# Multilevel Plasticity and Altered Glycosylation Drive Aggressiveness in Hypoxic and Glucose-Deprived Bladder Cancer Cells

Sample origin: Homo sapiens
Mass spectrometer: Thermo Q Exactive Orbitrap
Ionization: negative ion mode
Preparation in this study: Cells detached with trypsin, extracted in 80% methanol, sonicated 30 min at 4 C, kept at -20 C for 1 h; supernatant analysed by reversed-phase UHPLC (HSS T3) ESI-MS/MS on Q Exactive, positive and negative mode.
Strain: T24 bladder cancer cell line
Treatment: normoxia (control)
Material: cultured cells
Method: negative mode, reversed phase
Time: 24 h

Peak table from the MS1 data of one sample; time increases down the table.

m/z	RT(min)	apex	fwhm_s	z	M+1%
742.542	14.22	8.5e4	147	-	-
397.334	14.22	5.3e4	5	-	-
853.581	14.22	5.2e4	86	-	-
146.960	14.22	5.1e4	24	-	-
227.974	14.22	5.1e4	67	-	-
752.537	14.22	4.2e4	70	-	-
748.529	14.24	8.4e4	124	-	-
95.007	14.24	4.2e4	16	-	-
116.962	14.24	4.2e4	29	-	-
182.982	14.24	4.0e4	61	-	-
212.979	14.27	4.2e4	8	-	-
764.526	14.29	6.7e4	144	-	-
269.249	14.29	4.3e4	8	-	-
369.879	14.35	7.0e4	35	-	-
346.873	14.35	6.0e4	142	-	-
145.963	14.35	5.4e4	86	-	-
348.871	14.35	4.2e4	32	-	-
187.013	14.38	4.3e5	219	-	-
463.285	14.38	2.3e5	35	-	-
112.954	14.38	8.2e4	21	-	-
116.894	14.38	4.0e4	8	-	-
116.933	14.42	1.1e5	31	-	-
311.297	14.47	5.7e5	9	1	22
909.554	14.47	9.8e4	80	-	-
128.996	14.49	1.6e5	33	-	-
133.015	14.51	8.8e4	16	-	-
158.987	14.51	5.2e4	23	-	-
148.906	14.53	4.3e5	12	-	-
156.991	14.53	7.1e4	42	-	-
131.071	14.53	4.7e4	74	-	-
264.969	14.56	1.9e5	169	-	-
187.097	14.56	4.5e4	25	-	-
229.998	14.56	4.4e4	44	-	-
146.023	14.58	5.2e4	17	-	-
353.344	14.58	4.7e4	9	-	-
726.519	14.60	1.1e5	181	-	-
133.015	14.60	9.0e4	48	-	-
773.537	14.60	6.7e4	180	-	-
99.008	14.60	4.6e4	74	-	-
116.924	14.60	4.2e4	16	-	-
185.058	14.60	4.2e4	26	-	-
182.922	14.60	4.1e4	12	-	-
379.359	14.62	7.2e4	15	-	-
188.021	14.62	4.1e4	38	-	-
910.558	14.64	6.1e4	54	-	-
146.959	14.64	5.0e4	34	-	-
101.060	14.67	4.3e4	12	-	-
146.918	14.67	4.2e4	30	-	-
830.595	14.71	2.2e5	134	-	-
751.535	14.71	1.4e5	86	-	-
806.585	14.71	8.9e4	170	-	-
157.900	14.73	2.0e5	227	-	-
722.501	14.73	1.3e5	66	-	-
225.796	14.73	8.0e4	119	-	-
109.015	14.73	7.9e4	272	-	-
446.749	14.73	6.6e4	100	-	-
112.954	14.73	6.3e4	5	-	-
195.811	14.73	4.7e4	8	-	-
103.039	14.73	4.6e4	84	-	-
377.274	14.76	6.9e4	67	-	-
112.991	14.76	4.8e4	48	-	-
804.579	14.80	5.6e5	181	1	50
750.532	14.80	3.0e5	96	-	-
888.572	14.80	1.1e5	94	1	34
723.501	14.80	5.7e4	62	-	-
463.311	14.80	5.2e4	30	-	-
169.877	14.80	4.7e4	84	-	-
134.035	14.80	4.5e4	92	-	-
802.564	14.82	2.6e5	132	-	-
807.506	14.82	2.3e5	66	1	49
116.934	14.82	1.2e5	7	-	-
831.598	14.82	1.1e5	146	-	-
768.523	14.82	8.9e4	99	-	-
828.580	14.82	7.7e4	110	-	-
146.016	14.82	6.0e4	52	-	-
135.044	14.82	4.8e4	13	-	-
740.501	14.85	6.9e4	100	-	-
688.495	14.85	5.3e4	72	-	-
134.899	14.85	4.5e4	19	-	-
182.997	14.85	4.1e4	71	-	-
118.009	14.85	4.0e4	24	-	-
146.005	14.87	8.8e4	72	-	-
170.010	14.87	4.3e4	11	-	-
363.328	14.91	3.0e5	11	1	26
273.021	14.91	6.4e4	143	-	-
113.023	14.91	5.8e4	153	-	-
112.978	14.91	4.7e4	30	-	-
112.990	14.96	4.7e4	9	-	-
183.004	14.98	5.0e4	42	-	-
146.005	15.00	5.8e4	13	-	-
803.567	15.03	1.3e5	130	-	-
772.528	15.03	4.8e4	31	-	-
112.991	15.03	4.2e4	21	-	-
832.603	15.03	4.2e4	84	-	-
702.519	15.05	2.9e5	181	1	27
747.569	15.05	2.3e5	96	-	-
725.516	15.05	2.2e5	211	-	-
767.522	15.05	1.8e5	104	-	-
128.996	15.05	1.5e5	16	-	-
749.520	15.05	6.3e4	58	-	-
779.563	15.05	5.8e4	120	-	-
863.568	15.05	5.1e4	59	-	-
806.495	15.05	5.0e4	28	-	-
187.097	15.05	4.8e4	44	-	-
158.987	15.05	4.3e4	7	-	-
268.006	15.07	9.4e4	132	-	-
127.000	15.07	4.7e4	124	-	-
173.082	15.07	4.6e4	72	-	-
84.008	15.09	1.3e5	120	-	-
162.866	15.09	9.5e4	88	-	-
313.080	15.09	4.4e4	60	-	-
727.531	15.12	6.1e5	180	1	43
764.558	15.12	9.4e4	66	-	-
739.490	15.12	6.2e4	79	-	-
855.507	15.12	5.5e4	58	-	-
701.515	15.14	6.8e5	181	-	-
793.538	15.14	3.2e5	92	-	-
748.570	15.14	8.9e4	60	-	-
156.990	15.14	6.8e4	29	-	-
182.922	15.14	4.3e4	28	-	-
117.055	15.16	4.8e4	58	-	-
146.971	15.16	4.6e4	17	-	-
118.008	15.16	4.1e4	9	-	-
777.551	15.18	3.7e5	90	1	35
833.522	15.21	6.4e5	51	1	48
128.996	15.21	1.5e5	20	-	-
766.517	15.21	1.4e5	88	-	-
805.491	15.21	1.0e5	44	-	-
729.538	15.21	8.1e4	172	-	-
585.487	15.21	5.9e4	16	-	-
169.026	15.21	5.7e4	166	-	-
203.056	15.21	5.0e4	72	-	-
829.583	15.21	4.0e4	43	-	-
160.868	15.23	2.2e5	132	-	-
748.517	15.23	1.9e5	54	-	-
861.553	15.23	9.0e4	132	-	-
291.928	15.23	6.4e4	164	-	-
152.010	15.23	5.7e4	157	-	-
146.971	15.23	5.2e4	5	-	-
156.991	15.23	5.0e4	17	-	-
765.561	15.23	4.5e4	9	-	-
127.039	15.23	4.1e4	58	-	-
158.870	15.25	2.8e5	134	-	-
906.620	15.25	2.0e5	9	1	60
923.610	15.25	8.4e4	9	-	-
896.591	15.25	7.6e4	9	1	61
148.026	15.25	5.2e4	116	-	-
146.004	15.25	5.2e4	17	-	-
229.998	15.25	4.1e4	19	-	-
911.568	15.25	4.1e4	16	-	-
148.906	15.27	3.8e5	8	-	-
146.959	15.27	6.1e4	30	-	-
196.853	15.27	5.3e4	157	-	-
211.049	15.29	2.3e5	344	-	-
117.918	15.29	1.6e5	226	-	-
174.002	15.29	1.2e5	42	-	-
714.511	15.29	1.0e5	58	-	-
134.901	15.29	6.5e4	34	-	-
792.533	15.29	6.3e4	140	-	-
169.928	15.29	5.1e4	9	-	-
116.932	15.29	5.0e4	25	-	-
112.988	15.29	5.0e4	9	-	-
860.612	15.29	4.7e4	7	-	-
737.540	15.29	4.7e4	44	-	-
127.025	15.32	1.6e5	156	-	-
148.970	15.32	1.4e5	21	-	-
185.033	15.32	7.4e4	23	-	-
146.917	15.32	7.0e4	16	-	-
134.852	15.32	5.3e4	20	-	-
160.935	15.34	1.1e5	15	-	-
542.436	15.34	8.6e4	8	-	-
522.324	15.34	5.2e4	11	-	-
169.087	15.34	4.7e4	144	-	-
212.093	15.34	4.3e4	12	-	-
155.040	15.34	4.2e4	13	-	-
569.456	15.36	3.3e5	8	1	34
119.946	15.36	3.1e5	29	-	-
121.943	15.36	1.2e5	23	-	-
368.243	15.36	8.8e4	20	-	-
194.906	15.36	6.4e4	23	-	-
194.856	15.36	5.3e4	149	-	-
552.465	15.36	4.9e4	7	-	-
116.961	15.36	4.7e4	64	-	-
117.924	15.36	4.7e4	15	-	-
154.965	15.36	4.5e4	23	-	-
113.925	15.38	1.9e5	136	-	-
835.532	15.38	1.3e5	55	-	-
279.234	15.38	6.6e4	155	-	-
477.327	15.38	5.6e4	21	-	-
152.986	15.38	5.3e4	47	-	-
142.926	15.38	4.3e4	7	-	-
313.080	15.38	4.0e4	7	-	-
136.898	15.41	5.7e4	16	-	-
128.009	15.41	4.3e4	7	-	-
114.933	15.43	3.0e5	224	-	-
159.975	15.43	2.8e5	228	-	-
132.923	15.43	2.5e5	226	-	-
747.521	15.43	1.2e5	63	-	-
774.535	15.43	7.8e4	50	-	-
351.253	15.43	7.3e4	17	-	-
765.504	15.43	6.7e4	56	-	-
134.885	15.43	6.4e4	23	-	-
771.521	15.43	6.1e4	136	-	-
862.558	15.43	5.6e4	91	-	-
299.198	15.43	4.7e4	13	-	-
167.877	15.43	4.6e4	106	-	-
107.919	15.43	4.3e4	39	-	-
885.552	15.45	6.2e5	51	1	49
859.537	15.45	2.2e5	48	-	-
153.868	15.45	1.4e5	16	-	-
881.523	15.45	1.4e5	28	1	56
155.021	15.45	1.4e5	94	-	-
156.981	15.45	1.2e5	140	-	-
407.258	15.45	7.9e4	23	-	-
323.222	15.45	6.8e4	35	-	-
223.029	15.45	5.6e4	166	-	-
160.911	15.47	2.0e5	122	-	-
84.990	15.49	3.8e5	8	-	-
591.841	15.52	6.6e5	5	-	-
342.765	15.52	5.7e5	5	-	-
439.888	15.52	5.7e5	5	-	-
236.044	15.52	4.5e5	4	-	-
128.959	15.52	3.9e5	4	-	-
113.980	15.52	3.9e5	4	-	-
116.985	15.52	3.2e5	5	-	-
118.965	15.54	6.5e5	6	-	-
203.906	15.54	6.1e5	5	-	-
157.123	15.54	5.3e5	13	-	-
632.818	15.54	5.2e5	5	-	-
278.821	15.54	4.9e5	5	-	-
130.965	15.54	4.9e5	4	-	-
501.859	15.54	4.3e5	5	-	-
222.900	15.54	4.2e5	4	-	-
138.019	15.54	4.2e5	25	-	-
390.876	15.54	4.1e5	5	-	-
91.938	15.54	4.0e5	5	-	-
669.785	15.54	3.8e5	5	1	60
161.948	15.54	3.6e5	5	-	-
464.824	15.54	3.6e5	6	-	-
180.923	15.54	3.4e5	10	-	-
470.841	15.54	3.3e5	6	-	-
115.076	15.54	3.1e5	11	-	-
722.797	15.54	3.1e5	5	-	-
132.980	15.54	2.4e5	6	-	-
190.934	15.54	2.3e5	5	-	-
241.946	15.54	2.0e5	7	-	-
274.920	15.54	2.0e5	7	-	-
194.924	15.54	2.0e5	5	-	-
182.921	15.54	2.0e5	8	-	-
542.849	15.54	1.9e5	6	-	-
152.035	15.54	1.8e5	24	-	-
134.047	15.54	1.7e5	15	-	-
90.932	15.54	1.6e5	6	-	-
199.170	15.54	1.4e5	9	-	-
292.892	15.56	6.3e5	7	-	-
316.859	15.56	6.0e5	6	-	-
100.903	15.56	5.9e5	6	-	-
428.868	15.56	5.8e5	6	-	-
144.903	15.56	5.7e5	5	-	-
200.920	15.56	5.5e5	5	-	-
156.929	15.56	5.5e5	6	-	-
375.855	15.56	5.4e5	7	-	-
206.951	15.56	5.3e5	6	-	-
138.906	15.56	4.8e5	29	-	-
558.827	15.56	4.7e5	6	-	-
188.894	15.56	4.3e5	5	-	-
136.871	15.56	4.2e5	14	-	-
142.896	15.56	4.1e5	6	-	-
263.877	15.56	3.8e5	7	-	-
219.176	15.56	3.7e5	9	-	-
202.918	15.56	3.6e5	5	-	-
318.856	15.56	3.6e5	6	-	-
539.826	15.56	3.6e5	5	-	-
232.924	15.56	3.2e5	15	-	-
328.882	15.56	3.2e5	5	-	-
305.873	15.56	3.0e5	7	-	-
315.862	15.56	2.9e5	5	-	-
256.921	15.56	2.7e5	7	-	-
187.839	15.56	2.7e5	6	-	-
155.026	15.56	2.3e5	13	-	-
496.856	15.56	2.2e5	6	-	-
137.035	15.56	2.0e5	10	-	-
129.091	15.56	1.6e5	9	-	-
144.894	15.56	1.6e5	6	-	-
443.844	15.56	1.5e5	5	-	-
454.868	15.56	1.4e5	6	-	-
221.801	15.56	1.3e5	96	-	-
235.960	15.58	6.6e5	6	-	-
255.234	15.58	5.5e5	112	1	20
110.983	15.58	4.7e5	5	-	-
158.928	15.58	4.0e5	5	-	-
540.823	15.58	3.6e5	6	-	-
460.805	15.58	3.6e5	9	-	-
108.935	15.58	3.3e5	6	-	-
324.909	15.58	2.7e5	6	-	-
344.902	15.58	2.6e5	9	-	-
476.778	15.58	1.9e5	5	-	-
241.218	15.58	1.6e5	10	-	-
358.974	15.58	1.4e5	15	-	-
80.974	15.58	1.3e5	10	-	-
208.961	15.58	1.2e5	10	-	-
208.098	15.58	1.1e5	23	-	-
262.859	15.60	6.3e5	25	-	-
534.806	15.60	6.2e5	7	-	-
204.957	15.60	4.0e5	5	-	-
100.953	15.60	2.2e5	7	-	-
376.887	15.60	2.0e5	8	-	-
438.824	15.60	1.2e5	16	-	-
346.842	15.60	1.2e5	6	-	-
181.038	15.60	1.2e5	5	-	-
202.961	15.62	6.3e5	6	-	-
203.937	15.62	6.1e5	14	-	-
466.818	15.62	5.8e5	18	-	-
250.859	15.62	5.5e5	18	-	-
184.951	15.62	4.6e5	10	-	-
182.977	15.62	3.2e5	8	-	-
376.852	15.62	2.8e5	11	-	-
180.965	15.62	2.4e5	6	-	-
222.864	15.62	2.3e5	14	-	-
218.982	15.62	2.0e5	15	-	-
322.930	15.62	1.6e5	8	-	-
226.946	15.62	1.5e5	11	-	-
271.925	15.62	1.4e5	5	-	-
178.905	15.62	1.4e5	33	-	-
254.942	15.64	4.5e5	8	-	-
519.329	15.64	4.4e5	5	-	-
184.963	15.64	3.2e5	18	-	-
306.938	15.64	3.1e5	17	-	-
137.917	15.64	3.0e5	11	-	-
340.837	15.64	2.8e5	18	-	-
263.917	15.64	2.8e5	8	-	-
438.857	15.64	2.1e5	10	-	-
223.799	15.64	1.8e5	141	-	-
374.933	15.64	1.6e5	6	-	-
92.919	15.64	1.6e5	20	-	-
278.943	15.64	1.4e5	11	-	-
464.778	15.64	1.1e5	8	-	-
305.901	15.64	1.0e5	6	-	-
408.790	15.64	9.1e4	17	-	-
328.898	15.66	5.7e5	14	-	-
320.934	15.66	5.4e5	10	-	-
118.008	15.66	4.9e5	14	-	-
212.958	15.66	4.1e5	18	-	-
138.859	15.66	3.4e5	16	-	-
297.839	15.66	3.3e5	19	-	-
308.942	15.66	3.2e5	8	-	-
386.883	15.66	3.1e5	14	-	-
252.904	15.66	3.0e5	15	-	-
270.942	15.66	2.8e5	10	-	-
326.831	15.66	2.7e5	22	-	-
380.914	15.66	2.6e5	9	-	-
358.889	15.66	2.2e5	9	-	-
378.876	15.66	2.1e5	10	-	-
420.860	15.66	2.0e5	10	-	-
298.937	15.66	1.9e5	9	-	-
154.959	15.66	1.4e5	15	-	-
336.894	15.66	1.4e5	17	-	-
266.886	15.66	1.4e5	27	-	-
300.903	15.66	1.4e5	9	-	-
342.916	15.66	1.3e5	11	-	-
378.846	15.66	1.3e5	9	-	-
408.909	15.66	1.2e5	6	-	-
193.994	15.66	1.0e5	9	-	-
298.836	15.68	6.9e5	21	1	18
356.894	15.68	6.4e5	14	-	-
218.971	15.68	4.8e5	17	-	-
190.975	15.68	4.0e5	10	-	-
278.950	15.68	3.5e5	9	-	-
267.922	15.68	3.4e5	18	-	-
268.954	15.68	2.0e5	9	-	-
234.762	15.68	1.9e5	6	-	-
226.981	15.68	1.9e5	18	-	-
317.899	15.68	1.7e5	8	-	-
367.847	15.68	1.7e5	10	-	-
368.916	15.68	1.7e5	13	-	-
180.862	15.68	1.7e5	13	-	-
359.899	15.68	1.6e5	10	-	-
346.891	15.68	1.6e5	10	-	-
90.997	15.68	1.5e5	14	-	-
230.767	15.68	1.5e5	8	-	-
352.906	15.68	1.4e5	10	-	-
148.984	15.68	1.3e5	32	-	-
266.953	15.68	1.3e5	11	-	-
406.870	15.68	1.3e5	9	-	-
138.868	15.68	1.3e5	10	-	-
348.915	15.68	1.0e5	8	-	-
498.803	15.68	1.0e5	6	-	-
258.953	15.68	1.0e5	13	-	-
137.909	15.68	7.5e4	6	-	-
380.867	15.70	6.7e5	17	-	-
128.877	15.70	6.1e5	15	-	-
338.918	15.70	5.3e5	11	-	-
340.921	15.70	4.6e5	13	-	-
162.983	15.70	4.3e5	19	-	-
170.833	15.70	3.8e5	10	-	-
168.836	15.70	3.1e5	10	-	-
192.994	15.70	2.4e5	13	-	-
224.951	15.70	2.3e5	15	-	-
316.802	15.70	2.3e5	13	-	-
284.919	15.70	2.1e5	15	-	-
